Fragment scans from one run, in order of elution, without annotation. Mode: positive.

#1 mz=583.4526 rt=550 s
583.452 999
117.089 209
581.427 164
175.131 123
247.827 110
215.145 109
244.164 109
81.030 101
233.175 79
581.268 77
487.307 67
389.253 64
580.394 61
115.073 59
228.821 49
165.156 47
207.207 46
391.386 46

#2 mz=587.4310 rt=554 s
175.133 999
117.089 941
233.175 579
352.253 386
334.243 332
176.136 254
584.415 254
348.257 247
584.461 230
335.253 213
266.283 190
475.992 166
366.259 163
219.125 149
558.011 139
137.097 135
137.139 135
572.453 135

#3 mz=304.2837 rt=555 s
80.049 999
81.050 101

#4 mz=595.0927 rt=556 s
117.091 999
233.173 693
175.130 584
310.310 476
273.185 425
87.043 377
215.148 336
244.168 313
176.135 306
186.117 289
311.309 248
349.275 228
137.105 200
291.223 187
593.280 177
132.062 170
157.112 166
234.840 153

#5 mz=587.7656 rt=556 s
117.089 999
175.133 378
233.173 300
334.243 277
352.250 273
558.016 201
146.112 189
124.005 185
366.267 183
584.446 144
572.469 129
135.099 125
118.095 115
367.260 109
568.512 107
87.044 96
100.084 92
127.074 76

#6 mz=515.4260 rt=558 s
227.198 999
228.203 526
142.024 358
368.139 252
133.066 236
471.442 221
199.164 206
263.076 206
458.341 198
501.302 198
256.260 191
346.321 191
185.108 175
257.222 175
345.341 175
284.255 168
387.212 160
469.413 160

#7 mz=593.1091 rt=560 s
117.090 999
215.145 496
175.130 371
334.237 369
81.031 314
310.314 312
590.475 290
186.122 263
115.076 217
352.253 206
233.181 202
563.383 162
176.138 158
157.102 145
591.456 136
366.278 127
292.231 123
591.498 123

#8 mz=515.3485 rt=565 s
513.385 999
513.466 973
397.249 867
512.503 815
180.091 788
183.111 762
142.027 710
474.971 657
506.357 657
512.362 657
171.101 631
513.162 631
363.327 578
209.049 526
432.970 526
469.418 526
243.107 473
471.335 473

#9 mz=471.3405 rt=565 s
251.050 999
227.186 646
301.286 646
469.206 646
469.309 607
135.116 568
132.049 548
161.093 548
423.321 548
321.304 529
411.304 509
467.809 509
167.090 451
260.161 451
468.399 451
468.351 411
325.285 372
339.292 372

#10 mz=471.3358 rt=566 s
471.335 999
155.013 106
230.253 104
325.293 84
88.045 79
246.160 79
104.990 77
411.319 77
469.358 77
153.037 72
154.993 70
89.058 67
213.052 67
204.174 60
323.240 58
329.245 53
450.382 53
282.273 51

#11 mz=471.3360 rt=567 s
471.335 999
469.323 95
469.125 81
429.322 75
175.076 73
435.349 70
149.134 64
468.383 62
247.159 53
425.283 53
382.366 48
162.042 44
357.284 44
104.989 42
343.234 42
468.415 42
177.091 40
189.171 37

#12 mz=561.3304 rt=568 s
559.373 999
561.322 832
310.310 358
124.084 347
282.283 257
327.339 173
515.311 162
438.390 147
165.089 127
412.371 107
512.435 104
559.216 104
548.833 95
171.138 92
217.124 87
226.216 81
391.080 81
325.351 78

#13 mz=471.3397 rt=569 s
215.186 999
469.373 967
81.070 874
231.141 874
411.319 874
149.137 843
273.230 843
98.980 812
349.224 780
396.833 718
363.212 687
418.333 687
270.151 656
469.162 624
469.322 593
177.071 562
184.084 562
372.803 562

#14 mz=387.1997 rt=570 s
387.198 999
385.253 442
341.189 264
385.365 139
385.317 136
109.062 131
91.048 115
369.286 105
97.098 78
229.919 78
110.067 76
95.087 73
145.104 73
375.165 73
215.176 65
101.131 63
227.208 60
271.187 60

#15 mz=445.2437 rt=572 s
445.243 999
443.329 504
163.076 259
165.088 207
430.366 153
399.247 138
400.236 115
429.371 112
278.190 107
443.252 101
442.449 92
403.362 86
443.467 83
139.071 81
110.108 78
203.108 78
117.066 75
137.093 75

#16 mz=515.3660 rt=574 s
515.358 999
512.504 250
495.503 114
513.417 101
84.079 99
414.097 99
130.092 89
513.348 86
123.119 73
87.081 71
457.245 68
489.809 68
513.497 66
189.039 63
249.155 63
284.291 61
98.980 58
256.254 58

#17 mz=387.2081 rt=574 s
385.294 999
385.248 908
105.067 506
283.152 506
109.100 480
272.206 454
299.153 389
101.061 324
97.097 311
257.220 298
129.092 272
295.190 259
341.190 233

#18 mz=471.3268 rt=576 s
471.327 999
155.006 107
434.169 92
173.131 87
177.164 87
410.364 81
468.355 81
89.062 78
218.156 78
379.992 75
395.711 75
85.100 72
469.201 69
264.102 58
302.990 55
469.344 49
457.433 46

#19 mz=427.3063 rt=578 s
165.090 999
149.099 203
425.374 197
205.128 194
425.311 181
163.114 159
345.272 147
365.157 115
191.103 109
137.096 103
150.104 103
173.122 100
121.081 97
121.102 87
189.164 87
177.079 81
171.100 78
203.142 78

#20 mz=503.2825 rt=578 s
503.281 999
457.272 205
501.346 179
89.062 95
175.081 92
311.293 92
215.083 84
399.244 74
400.237 74
275.169 68
146.113 66
345.351 63
459.376 60
274.218 53
416.231 53
501.445 53
260.215 50
500.341 50

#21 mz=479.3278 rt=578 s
98.983 999
479.327 420
267.172 299
435.351 128
477.285 121
126.943 76
182.161 76
237.106 67
476.493 65
226.210 61
381.273 54
204.076 50
268.177 50
420.319 50
195.175 48
124.941 46
157.069 46
311.135 46

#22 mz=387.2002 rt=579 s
387.196 999
385.258 179
147.126 71
111.078 63
191.905 55
161.127 53
341.217 47
322.347 45
338.328 45
369.362 40
95.085 37
341.190 37
370.368 37
312.320 35
384.289 34
207.209 32
118.092 29
215.177 29

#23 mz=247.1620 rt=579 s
124.085 999
247.165 136
206.140 121
165.120 69
128.070 64
89.059 59
166.117 49
125.085 47

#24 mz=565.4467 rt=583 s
565.444 999
282.277 713
310.309 700
562.347 171
395.380 158
283.278 140
563.380 128
93.065 116
133.106 116
197.138 104
153.051 100
561.788 100
563.319 97
104.090 85
328.319 85
208.043 82
327.330 82
339.727 82

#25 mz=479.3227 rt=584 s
98.983 999
479.324 537
267.174 194
435.359 118
436.364 118
116.994 78
451.223 69
421.220 65
422.211 63
432.358 55
461.330 45
193.158 43
248.083 43
310.124 43
476.398 43
476.430 43
437.029 39
151.143 37

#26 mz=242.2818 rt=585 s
242.284 999
85.101 148
135.113 44
225.099 39
88.073 32
239.843 30

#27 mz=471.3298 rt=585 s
471.328 999
232.135 132
468.254 132
469.351 123
173.015 105
407.336 102
181.195 96
461.201 96
119.044 93
429.412 84
229.041 78
303.094 69
468.341 69
384.144 63
294.172 54
428.377 51
450.399 51
468.424 51

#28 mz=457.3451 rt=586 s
457.342 999
455.416 136
281.180 101
382.345 101
175.069 95
185.051 83
411.280 83
245.228 74
399.307 71
398.337 65
455.346 65
399.254 62
304.181 59
359.287 56
454.422 53

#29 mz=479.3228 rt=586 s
98.983 999
479.320 599
267.173 161
435.359 145
116.993 141
477.428 98
311.136 96
464.865 92
477.374 89
476.305 80
159.115 74
227.203 69
476.378 67
477.302 65
195.118 63
215.085 60
459.252 60
271.157 58

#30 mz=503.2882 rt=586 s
503.283 999
500.484 194
458.281 109
168.078 81
384.993 79
83.048 76
457.271 74
501.303 74
291.232 67
371.350 67
399.238 65
198.091 58
501.506 53
425.324 51
501.399 51
276.166 49
319.313 39

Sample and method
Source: Homo sapiens
Acquired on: maXis impact HD
Material: stool (fecal swab)
Method: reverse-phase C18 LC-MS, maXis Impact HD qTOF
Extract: 90% ethanol-water
Data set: American Gut Phase 1 - Metabolomics
Keywords: human, stool, fecal, metabolome
